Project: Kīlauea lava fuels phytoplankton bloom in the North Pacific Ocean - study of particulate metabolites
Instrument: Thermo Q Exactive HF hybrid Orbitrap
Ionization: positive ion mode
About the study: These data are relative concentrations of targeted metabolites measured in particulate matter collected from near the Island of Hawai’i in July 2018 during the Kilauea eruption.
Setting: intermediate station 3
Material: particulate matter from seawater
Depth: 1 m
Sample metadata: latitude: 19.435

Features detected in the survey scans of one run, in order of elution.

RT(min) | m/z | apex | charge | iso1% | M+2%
5.13 | 308.207 | 3.6e4 | - | - | -
5.13 | 95.050 | 7.2e5 | - | - | -
5.13 | 227.128 | 7.7e4 | - | - | -
5.13 | 104.071 | 7.6e4 | - | - | -
5.13 | 99.014 | 3.6e4 | - | - | -
5.15 | 156.991 | 2.0e5 | - | - | -
5.15 | 247.167 | 3.8e4 | - | - | -
5.16 | 309.112 | 1.1e5 | - | - | -
5.16 | 98.995 | 8.9e4 | - | - | -
5.16 | 171.102 | 7.3e4 | - | - | -
5.16 | 221.060 | 5.5e4 | - | - | -
5.16 | 102.041 | 5.0e4 | - | - | -
5.16 | 99.014 | 4.4e4 | - | - | -
5.16 | 195.081 | 1.1e5 | - | - | -
5.16 | 268.086 | 1.0e5 | - | - | -
5.16 | 155.060 | 8.8e4 | - | - | -
5.16 | 175.573 | 6.6e4 | - | - | -
5.16 | 189.112 | 6.6e4 | - | - | -
5.17 | 95.050 | 7.0e5 | - | - | -
5.17 | 344.207 | 6.5e4 | - | - | -
5.17 | 157.086 | 4.7e4 | - | - | -
5.17 | 316.176 | 4.9e4 | - | - | -
5.18 | 156.991 | 2.2e5 | - | - | -
5.18 | 123.046 | 9.1e4 | - | - | -
5.18 | 636.344 | 3.8e4 | - | - | -
5.18 | 157.086 | 4.1e4 | - | - | -
5.19 | 318.191 | 1.2e5 | - | - | -
5.19 | 166.102 | 3.8e4 | - | - | -
5.19 | 156.991 | 2.1e5 | - | - | -
5.20 | 652.412 | 8.6e4 | - | - | -
5.20 | 433.030 | 3.9e4 | - | - | -
5.21 | 335.223 | 4.6e4 | - | - | -
5.21 | 111.538 | 4.0e4 | - | - | -
5.21 | 119.086 | 3.7e4 | - | - | -
5.21 | 120.024 | 3.3e5 | - | - | -
5.23 | 366.176 | 5.7e4 | - | - | -
5.23 | 334.186 | 1.2e5 | - | - | -
5.23 | 594.352 | 6.5e4 | - | - | -
5.24 | 111.021 | 5.2e5 | - | - | -
5.24 | 350.181 | 7.1e4 | - | - | -
5.24 | 111.522 | 4.5e4 | - | - | -
5.24 | 378.212 | 6.9e4 | - | - | -
5.25 | 156.991 | 2.3e5 | - | - | -
5.26 | 362.217 | 6.0e4 | - | - | -
5.26 | 111.522 | 4.8e4 | - | - | -
5.26 | 111.538 | 3.8e4 | - | - | -
5.27 | 94.546 | 1.7e5 | - | - | -
5.28 | 666.391 | 4.6e4 | - | - | -
5.29 | 190.979 | 4.6e4 | - | - | -
5.29 | 179.107 | 3.8e4 | - | - | -
5.30 | 418.176 | 5.8e4 | - | - | -
5.31 | 156.138 | 4.6e4 | - | - | -
5.31 | 99.014 | 4.1e4 | - | - | -
5.31 | 157.086 | 4.0e4 | - | - | -
5.32 | 111.021 | 4.9e5 | - | - | -
5.32 | 184.133 | 1.4e5 | - | - | -
5.32 | 202.144 | 1.2e5 | - | - | -
5.32 | 287.233 | 3.9e4 | - | - | -
5.33 | 95.050 | 6.5e5 | - | - | -
5.33 | 188.563 | 1.7e5 | 2 | 14 | -
5.33 | 157.086 | 4.0e4 | - | - | -
5.34 | 150.085 | 2.4e5 | 1 | 18 | -
5.34 | 149.060 | 3.3e5 | 1 | 9 | -
5.34 | 233.079 | 1.8e5 | - | - | -
5.34 | 105.034 | 6.1e4 | - | - | -
5.35 | 211.097 | 1.3e5 | - | - | -
5.35 | 111.522 | 5.1e4 | - | - | -
5.37 | 111.021 | 5.2e5 | - | - | -
5.37 | 156.991 | 2.1e5 | - | - | -
5.37 | 343.212 | 5.1e4 | - | - | -
5.37 | 111.522 | 5.4e4 | - | - | -
5.38 | 357.236 | 4.5e4 | - | - | -
5.38 | 111.021 | 5.1e5 | - | - | -
5.38 | 94.546 | 1.5e5 | - | - | -
5.38 | 99.014 | 4.5e4 | - | - | -
5.39 | 95.050 | 6.5e5 | - | - | -
5.39 | 120.024 | 3.1e5 | - | - | -
5.40 | 157.086 | 3.5e4 | - | - | -
5.41 | 95.050 | 6.3e5 | - | - | -
5.41 | 463.230 | 6.9e4 | 1 | 39 | -
5.41 | 638.378 | 3.8e4 | - | - | -
5.42 | 94.546 | 1.5e5 | - | - | -
5.42 | 151.092 | 1.3e5 | - | - | -
5.42 | 111.538 | 5.9e4 | - | - | -
5.42 | 226.016 | 4.8e4 | - | - | -
5.42 | 228.014 | 4.7e4 | - | - | -
5.42 | 245.041 | 4.5e4 | - | - | -
5.42 | 243.043 | 4.3e4 | - | - | -
5.43 | 111.522 | 5.4e4 | - | - | -
5.44 | 111.021 | 5.2e5 | - | - | -
5.44 | 222.593 | 5.2e4 | - | - | -
5.44 | 99.014 | 4.8e4 | - | - | -
5.44 | 173.959 | 3.6e4 | - | - | -
5.45 | 364.226 | 3.9e4 | - | - | -
5.45 | 281.175 | 9.2e4 | - | - | -
5.46 | 188.563 | 1.7e5 | - | - | -
5.46 | 94.547 | 1.5e5 | - | - | -
5.46 | 119.086 | 6.6e4 | - | - | -
5.46 | 316.176 | 5.7e5 | 1 | 15 | -
5.46 | 344.207 | 4.2e5 | 1 | 16 | -
